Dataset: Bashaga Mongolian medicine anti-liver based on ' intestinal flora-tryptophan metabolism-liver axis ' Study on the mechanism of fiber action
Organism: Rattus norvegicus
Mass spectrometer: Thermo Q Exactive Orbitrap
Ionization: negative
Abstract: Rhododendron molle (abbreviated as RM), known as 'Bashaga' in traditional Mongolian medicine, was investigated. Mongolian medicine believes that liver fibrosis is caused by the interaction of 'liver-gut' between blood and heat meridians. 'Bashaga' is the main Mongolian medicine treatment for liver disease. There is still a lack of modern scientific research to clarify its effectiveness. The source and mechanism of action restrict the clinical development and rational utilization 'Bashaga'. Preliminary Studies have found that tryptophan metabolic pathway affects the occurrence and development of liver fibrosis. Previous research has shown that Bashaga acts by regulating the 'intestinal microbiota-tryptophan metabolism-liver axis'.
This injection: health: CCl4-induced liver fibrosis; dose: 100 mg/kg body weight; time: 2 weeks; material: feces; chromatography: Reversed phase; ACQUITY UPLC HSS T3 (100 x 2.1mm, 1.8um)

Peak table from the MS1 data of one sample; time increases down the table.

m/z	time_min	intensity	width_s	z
464.2778	7.40	1.8e5	17	-
139.8715	7.40	1.3e5	13	-
425.2904	7.40	8.9e4	19	-
166.8907	7.40	8.6e4	52	-
159.8776	7.40	7.1e4	9	-
239.1285	7.40	7.0e4	31	-
605.2015	7.40	6.3e4	6	-
170.8831	7.44	4.7e5	48	-
124.8899	7.44	4.6e5	55	-
422.2674	7.44	4.5e5	9	1
479.3739	7.44	2.4e5	24	-
174.9551	7.44	2.4e5	59	-
201.8012	7.44	2.2e5	28	-
212.8840	7.44	1.6e5	46	-
309.2069	7.44	1.2e5	13	-
309.1706	7.44	1.1e5	131	-
209.0448	7.44	1.0e5	120	-
193.8147	7.44	1.0e5	39	-
637.1399	7.44	8.9e4	9	-
620.1700	7.44	7.7e4	11	-
519.3319	7.44	7.1e4	37	-
341.2330	7.44	6.3e4	13	-
362.8751	7.44	6.3e4	109	-
543.1686	7.44	5.5e4	6	-
407.2799	7.44	4.1e4	26	-
555.3316	7.44	3.9e4	13	-
640.4501	7.44	3.6e4	15	-
186.8967	7.47	4.4e5	46	-
509.2960	7.47	3.2e5	11	1
607.3303	7.47	2.4e5	11	-
102.9473	7.47	2.3e5	19	-
537.2553	7.47	1.3e5	11	-
104.9266	7.47	1.1e5	70	-
226.8235	7.47	9.1e4	83	-
497.2935	7.47	8.6e4	15	-
208.9357	7.47	5.1e4	44	-
335.2227	7.47	3.8e4	31	-
486.3301	7.47	3.8e4	15	-
847.6080	7.51	2.9e5	13	1
475.3430	7.51	1.3e5	41	1
364.2523	7.51	1.1e5	9	-
487.3060	7.51	1.1e5	11	-
523.3634	7.51	1.1e5	63	1
721.3410	7.51	1.0e5	9	-
293.2121	7.51	9.4e4	11	-
526.2908	7.51	9.3e4	9	-
229.1803	7.51	7.1e4	9	-
332.1736	7.51	5.4e4	39	-
441.2255	7.51	4.6e4	9	-
565.3738	7.51	4.3e4	15	-
161.8746	7.51	4.3e4	17	-
142.8673	7.51	3.9e4	24	-
279.7963	7.51	3.1e4	22	-
616.1573	7.55	4.5e5	9	-
473.3274	7.55	4.3e5	11	1
489.3219	7.55	4.2e5	11	1
601.2466	7.55	4.2e5	9	1
618.1536	7.55	3.9e5	9	-
637.2268	7.55	2.2e5	9	-
540.2940	7.55	1.6e5	9	-
463.3432	7.55	1.6e5	13	-
591.2915	7.55	9.2e4	13	-
551.3043	7.55	8.7e4	22	-
601.4682	7.55	8.6e4	9	-
225.9260	7.55	8.2e4	48	-
293.2486	7.55	7.2e4	11	-
502.3250	7.55	7.1e4	13	-
259.8160	7.55	6.7e4	83	-
626.1856	7.55	6.0e4	9	-
608.2832	7.55	5.9e4	9	-
627.4827	7.55	4.8e4	15	-
262.8582	7.55	4.1e4	22	-
158.9774	7.55	3.2e4	39	-
169.8864	7.55	3.1e4	22	-
379.2849	7.58	1.6e5	7	-
337.2381	7.58	6.6e4	13	-
437.2695	7.58	6.4e4	11	-
433.2958	7.58	6.4e4	9	-
448.3147	7.58	6.4e4	17	-
441.3008	7.58	5.3e4	20	-
465.3215	7.58	5.1e4	24	-
208.0768	7.58	4.6e4	15	-
431.2801	7.58	4.4e4	9	-
196.9256	7.58	4.3e4	11	-
496.3355	7.58	4.1e4	24	-
705.4329	7.58	3.2e4	17	-
498.2967	7.58	3.2e4	11	-
374.2447	7.58	2.7e4	29	-
540.3303	7.62	3.8e5	9	-
460.2838	7.62	2.7e5	7	1
479.3376	7.62	2.3e5	35	1
209.9483	7.62	1.7e5	20	-
188.8938	7.62	1.6e5	44	-
257.8189	7.62	1.6e5	87	-
193.9099	7.62	1.4e5	42	-
307.8557	7.62	1.3e5	72	-
539.3581	7.62	8.9e4	13	-
178.9149	7.62	8.5e4	70	-
457.2965	7.62	7.4e4	13	-
308.8639	7.62	6.9e4	59	-
